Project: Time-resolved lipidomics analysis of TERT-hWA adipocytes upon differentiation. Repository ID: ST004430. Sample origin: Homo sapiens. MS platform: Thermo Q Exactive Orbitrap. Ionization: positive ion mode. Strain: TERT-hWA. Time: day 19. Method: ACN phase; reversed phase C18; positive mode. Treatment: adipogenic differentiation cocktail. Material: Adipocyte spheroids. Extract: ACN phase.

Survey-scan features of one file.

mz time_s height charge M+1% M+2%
430.8544 175 2.5e4 - - -
302.2695 175 2.3e4 - - -
634.8018 175 2.1e4 - - -
343.2272 178 8.3e4 - - -
388.2702 178 8.1e4 - - -
422.2906 178 6.0e4 - - -
378.3007 178 5.1e4 - - -
636.4799 178 4.5e4 - - -
315.2321 178 4.1e4 - - -
380.1989 178 3.7e4 - - -
252.0504 178 2.9e4 - - -
321.2409 178 2.8e4 - - -
376.2336 178 2.0e4 - - -
394.3174 181 4.8e4 - - -
400.3427 181 3.6e4 - - -
422.3482 181 3.2e4 - - -
560.8728 181 2.6e4 - - -
554.7857 181 2.1e4 - - -
564.8152 181 2.1e4 - - -
408.2597 181 2.0e4 - - -
399.3587 183 1.5e5 - - -
658.5110 183 1.1e5 - - -
372.3477 183 9.8e4 - - -
273.2212 183 2.9e4 - - -
272.1497 183 2.6e4 - - -
251.1280 183 2.2e4 - - -
683.3673 183 1.9e4 - - -
428.3742 186 1.0e5 - - -
392.3374 186 5.1e4 - - -
259.2057 186 4.5e4 - - -
350.2908 186 2.4e4 - - -
269.1750 186 2.4e4 - - -
418.2592 189 8.9e4 - - -
344.3164 189 6.4e4 - - -
615.4878 189 6.2e4 - - -
401.2328 189 5.7e4 - - -
388.3424 189 2.5e4 - - -
304.8947 191 1.4e5 - - -
418.8100 191 3.3e4 - - -
373.0699 191 3.0e4 - - -
366.2641 191 2.8e4 - - -
264.9286 191 2.6e4 - - -
271.1155 191 2.4e4 - - -
276.2174 191 2.3e4 - - -
301.9006 191 2.3e4 - - -
287.1547 191 2.1e4 - - -
376.1910 194 1.7e5 - - -
571.4619 194 8.0e4 - - -
560.4165 194 6.5e4 - - -
317.8859 194 2.7e4 - - -
375.8447 194 2.6e4 - - -
626.8458 194 2.4e4 - - -
273.1389 194 2.3e4 - - -
296.2072 194 2.1e4 - - -
463.1314 197 1.8e5 - - -
376.3189 197 1.4e5 - - -
399.3948 197 1.3e5 - - -
336.3260 197 1.1e5 - - -
320.2798 197 8.6e4 - - -
348.3111 197 7.1e4 - - -
394.2961 197 3.4e4 - - -
313.2140 197 2.8e4 - - -
328.3577 199 1.6e5 1 24 -
586.3104 199 9.2e4 - - -
427.2461 199 3.8e4 - - -
528.4366 199 3.4e4 - - -
280.2123 199 3.3e4 - - -
446.2903 199 3.3e4 - - -
579.4268 199 2.7e4 - - -
405.2640 199 2.6e4 - - -
567.3557 202 1.3e5 - - -
516.3909 202 1.1e5 - - -
687.3570 202 1.1e5 - - -
527.3869 202 9.7e4 - - -
429.2618 202 8.9e4 1 39 -
609.3406 202 8.7e4 - - -
341.2666 202 7.7e4 - - -
755.3435 202 5.4e4 - - -
677.3279 202 4.7e4 - - -
649.3486 202 4.4e4 - - -
498.8276 202 4.3e4 - - -
462.1475 202 3.5e4 - - -
294.1917 202 2.8e4 - - -
293.1733 202 2.8e4 - - -
323.1901 202 2.6e4 - - -
427.8466 202 2.4e4 - - -
457.2779 202 2.3e4 - - -
378.3582 205 1.9e5 - - -
529.3674 205 1.8e5 - - -
550.3755 205 1.7e5 - - -
374.3033 205 1.4e5 - - -
376.2697 205 1.1e5 - - -
397.3794 205 1.1e5 - - -
450.3220 205 9.7e4 1 32 -
529.3463 205 8.3e4 - - -
432.3694 205 6.6e4 - - -
671.3313 205 5.7e4 - - -
385.1542 205 3.8e4 - - -
457.2339 205 3.7e4 - - -
555.3966 205 3.2e4 - - -
261.2216 205 2.7e4 - - -
314.2328 205 2.5e4 - - -
350.2543 205 2.5e4 - - -
436.3639 205 2.4e4 - - -
251.1271 205 2.3e4 - - -
509.3350 207 1.8e5 - - -
486.3462 207 1.5e5 - - -
356.3161 207 6.0e4 - - -
409.2930 207 4.1e4 - - -
295.9569 207 3.4e4 - - -
252.1813 207 3.0e4 - - -
472.3638 210 1.3e5 - - -
381.2040 210 1.2e5 - - -
531.3168 210 8.6e4 - - -
448.3638 210 6.5e4 - - -
307.3039 210 6.0e4 - - -
271.2270 210 2.3e4 - - -
364.1755 210 2.3e4 - - -
420.3326 213 1.3e5 - - -
311.2561 213 1.1e5 - - -
636.4241 213 8.8e4 - - -
335.3351 213 7.3e4 - - -
330.3369 213 5.8e4 - - -
466.4110 213 5.0e4 - - -
723.5418 213 4.2e4 - - -
318.1664 213 2.3e4 - - -
422.3847 215 1.0e5 1 30 -
614.3327 215 7.5e4 - - -
346.2955 215 4.4e4 - - -
284.2072 215 2.5e4 - - -
517.2957 218 1.8e5 - - -
452.3378 218 1.3e5 - - -
659.2878 218 1.0e5 - - -
377.3265 218 6.0e4 - - -
276.1809 218 1.9e4 - - -
333.3002 221 1.1e5 - - -
539.3200 221 5.3e4 - - -
411.1725 221 4.5e4 - - -
379.3616 221 4.1e4 - - -
389.2696 221 3.4e4 - - -
391.1074 221 2.7e4 - - -
372.3475 221 2.3e4 - - -
253.2163 221 2.0e4 - - -
284.2223 221 2.0e4 - - -
428.3378 224 8.8e4 - - -
335.2216 224 5.2e4 - - -
420.2580 224 3.0e4 - - -
456.2305 226 9.8e4 - - -
480.3451 229 1.7e5 1 28 -
760.5791 229 1.1e5 - - -
393.2614 229 4.1e4 - - -
716.5530 232 1.5e5 - - -
401.4107 232 2.6e4 - - -
510.3556 237 1.8e5 1 31 -
312.3628 237 1.8e5 1 25 -
482.3614 237 1.1e5 - - -
524.3759 237 9.1e4 - - -
292.8638 237 5.7e4 - - -
446.3477 240 1.3e5 - - -
474.3792 240 1.1e5 - - -
464.3136 240 1.1e5 - - -
440.8699 240 8.9e4 - - -
372.8823 240 8.8e4 - - -
424.8976 240 7.5e4 - - -
362.8534 240 7.0e4 - - -
430.8412 240 5.9e4 - - -
384.3112 240 5.0e4 - - -
560.8726 240 3.8e4 - - -
408.2602 240 3.7e4 - - -
310.2231 240 3.2e4 - - -
280.0971 240 3.0e4 - - -
776.8078 240 3.0e4 - - -
310.9132 240 2.8e4 - - -
328.2485 240 2.5e4 - - -
285.3349 240 2.4e4 - - -
290.8669 242 1.5e5 - - -
733.5197 242 1.4e5 2 106 -
373.2382 242 1.3e5 - - -
508.8575 242 7.8e4 - - -
576.8449 242 4.7e4 - - -
275.2373 242 3.6e4 - - -
378.3345 242 3.5e4 - - -
330.2641 242 3.2e4 - - -
564.8146 242 3.2e4 - - -
378.8387 242 2.9e4 - - -
323.1904 242 2.8e4 - - -
355.2820 242 2.8e4 - - -
267.1208 242 2.7e4 - - -
336.2384 242 2.7e4 - - -
694.8332 242 2.6e4 - - -
447.2492 245 1.1e5 - - -
425.2672 245 9.9e4 - - -
480.3536 245 7.6e4 - - -
508.3778 245 4.9e4 - - -
320.2798 245 3.7e4 - - -
432.7988 245 2.9e4 - - -
514.8765 245 2.8e4 - - -
369.3844 251 1.7e5 - - -
263.0819 251 6.5e4 - - -
422.3481 253 3.3e4 - - -
644.8327 253 2.9e4 - - -
404.8203 253 2.7e4 - - -
384.2537 256 1.7e5 - - -
400.3791 256 1.3e5 - - -
446.8264 256 2.7e4 - - -
376.3191 259 5.2e4 - - -
399.3949 259 4.3e4 - - -
428.3743 259 3.6e4 - - -
273.1388 259 2.8e4 - - -
385.1538 259 2.5e4 - - -
371.1017 261 7.8e4 - - -
354.3368 261 4.9e4 - - -
504.3700 261 4.6e4 - - -
358.3319 264 9.3e4 - - -
385.3790 264 5.6e4 - - -
335.2558 264 2.8e4 - - -
427.3900 267 7.3e4 - - -
330.3006 267 5.1e4 - - -
316.2486 267 4.2e4 - - -
304.1758 267 3.8e4 - - -
336.2385 267 3.5e4 - - -
260.1497 267 3.3e4 - - -
401.4108 267 3.1e4 - - -
429.4058 269 1.6e5 - - -
441.3006 269 8.7e4 - - -
488.3745 269 6.0e4 - - -
486.3587 269 5.7e4 - - -
356.3528 269 5.3e4 - - -
359.2543 269 5.3e4 - - -
352.2335 269 4.1e4 - - -
376.2335 269 3.8e4 - - -
340.2122 269 3.0e4 - - -
330.2281 269 2.6e4 - - -
436.4001 272 1.3e5 - - -
391.3419 272 6.8e4 - - -
302.2329 272 3.4e4 - - -
334.2953 272 3.3e4 - - -
308.2072 272 2.7e4 - - -
261.2216 272 2.6e4 - - -
276.1810 272 2.6e4 - - -
1008.7421 275 1.3e5 - - -
550.3880 275 7.0e4 - - -
296.2436 275 5.2e4 - - -
604.4571 275 4.7e4 3 122 -
251.1644 275 2.6e4 - - -
425.3060 277 8.5e4 - - -
392.3740 280 1.8e5 1 19 -
546.3545 280 1.6e5 1 33 -
964.7157 280 1.6e5 - - -
347.3160 280 1.3e5 - - -
552.4036 280 9.1e4 - - -
294.2642 280 3.1e4 - - -
385.8735 280 3.0e4 - - -
372.3477 280 2.7e4 - - -
776.8072 283 3.2e4 - - -
482.8563 283 2.8e4 - - -
363.2533 285 1.4e5 1 25 -
386.3266 285 1.3e5 - - -
353.2666 285 1.1e5 - - -
592.4206 285 6.4e4 - - -
407.3333 285 5.5e4 - - -
479.3860 285 4.7e4 - - -
643.4868 285 4.6e4 - - -
389.2094 288 1.8e5 - - -
480.3899 288 4.7e4 - - -
253.2163 288 3.0e4 - - -
272.9447 288 2.4e4 - - -
303.2897 290 1.6e5 - - -
563.4041 290 1.1e5 - - -
425.3354 290 9.5e4 - - -
385.2354 290 9.1e4 - - -
325.2716 290 7.5e4 - - -
662.8337 290 6.1e4 - - -
295.2270 290 2.5e4 - - -
353.2481 293 1.5e5 - - -
813.5743 293 1.1e5 - - -
378.2128 293 3.4e4 - - -
499.9051 293 3.4e4 - - -
791.5612 296 1.5e5 2 70 -
548.3945 296 1.4e5 3 95 -
533.7190 296 1.4e5 3 117 -
473.3823 296 7.1e4 - - -
488.3748 296 5.1e4 - - -
385.3511 296 3.7e4 - - -
388.2548 296 2.8e4 - - -
519.0438 298 1.7e5 3 62 -
437.2676 298 1.3e5 - - -
416.3376 298 9.1e4 - - -
906.5736 298 4.2e4 - - -
450.3798 298 3.9e4 - - -
283.9733 298 2.6e4 - - -
504.3684 301 1.4e5 - - -
698.7926 301 5.8e4 - - -
392.2663 301 4.1e4 - - -
495.8342 301 3.2e4 - - -
322.2955 301 3.0e4 - - -
384.3477 304 1.5e5 - - -
701.5279 304 5.5e4 - - -
399.2514 304 5.1e4 - - -
406.3523 304 5.0e4 - - -
430.4092 304 4.3e4 - - -
356.2797 307 1.1e5 - - -
927.5033 307 6.8e4 - - -
360.2384 307 3.9e4 - - -
380.2797 307 3.3e4 - - -
375.0668 307 3.3e4 - - -
340.3942 309 9.4e4 - - -
444.3237 309 4.8e4 - - -
508.3779 309 3.9e4 - - -
911.5291 309 3.7e4 - - -
251.0005 309 3.3e4 - - -
262.2533 309 3.2e4 - - -
295.1524 309 3.0e4 - - -
834.7658 312 3.2e4 - - -
365.2665 312 3.0e4 - - -
436.8710 315 1.8e5 - - -
466.3296 315 8.2e4 - - -
376.2333 315 3.4e4 - - -
317.3054 317 1.3e5 - - -
362.3632 317 8.4e4 - - -
377.2691 317 6.5e4 - - -
339.2880 317 4.4e4 - - -
620.7758 317 3.9e4 - - -
399.2666 317 3.8e4 - - -
310.9131 317 3.3e4 - - -
276.2173 317 2.9e4 - - -
416.8130 320 5.7e4 - - -
759.5699 320 5.6e4 - - -
538.3883 320 5.4e4 - - -
684.8039 320 4.1e4 - - -
510.3930 320 4.1e4 - - -
278.2694 320 3.3e4 - - -
340.9314 320 3.1e4 - - -
709.8246 320 3.1e4 - - -
299.2584 320 3.1e4 - - -
656.2271 322 1.9e5 1 51 -
416.2766 322 3.8e4 - - -
408.9189 322 2.9e4 - - -
252.1889 325 4.8e4 - - -
432.2413 325 4.1e4 - - -
427.8473 325 2.9e4 - - -
321.2062 325 2.9e4 - - -
604.7909 325 2.8e4 - - -
310.3108 328 7.2e4 - - -
496.8268 328 4.0e4 - - -
307.8570 328 3.2e4 - - -
328.3213 331 1.2e5 - - -
651.8672 331 3.5e4 - - -
818.7815 331 3.0e4 - - -
668.4683 333 7.4e4 3 163 -
801.1954 333 6.0e4 - - -
896.7986 333 4.0e4 - - -
406.2443 333 3.7e4 - - -
572.8472 336 1.0e5 - - -
871.5624 336 7.4e4 - - -
401.3418 336 6.4e4 - - -
552.7889 336 4.1e4 - - -
326.2540 336 3.5e4 - - -
480.4265 339 1.7e5 - - -
436.3179 339 1.4e5 - - -
687.8144 339 1.4e5 3 95 -
391.2640 339 1.3e5 - - -
420.3690 339 1.1e5 - - -
473.3224 339 6.0e4 - - -
286.9076 339 5.9e4 - - -
402.8250 339 5.2e4 - - -
436.3829 339 4.9e4 - - -
348.2386 339 4.3e4 - - -
464.3948 339 3.9e4 - - -
252.1810 339 3.8e4 - - -
538.8004 339 3.3e4 - - -
354.8949 341 1.7e5 - - -
358.8544 341 1.5e5 - - -
426.8422 341 1.2e5 - - -
532.3925 341 1.0e5 - - -
478.3534 341 9.8e4 - - -
798.5908 341 8.1e4 - - -
352.2335 341 5.9e4 - - -
306.1916 341 5.6e4 - - -
839.8901 341 5.5e4 - - -
470.8127 341 5.3e4 - - -
462.1472 341 4.8e4 - - -
524.3951 341 4.7e4 - - -
385.8737 341 3.6e4 - - -
300.2173 344 1.5e5 - - -
546.4079 344 1.4e5 1 33 -
391.3060 344 1.3e5 - - -
436.3677 344 1.0e5 - - -
261.1487 344 6.8e4 - - -
360.8508 344 5.3e4 - - -
646.4595 344 5.0e4 - - -
428.8389 344 5.0e4 - - -
390.2494 344 4.9e4 - - -
422.2905 344 4.8e4 - - -
502.4107 344 4.6e4 - - -
362.3267 344 4.6e4 - - -
331.2033 344 4.1e4 - - -
336.2385 344 4.1e4 - - -
308.2072 344 3.9e4 - - -
350.8226 344 3.6e4 - - -
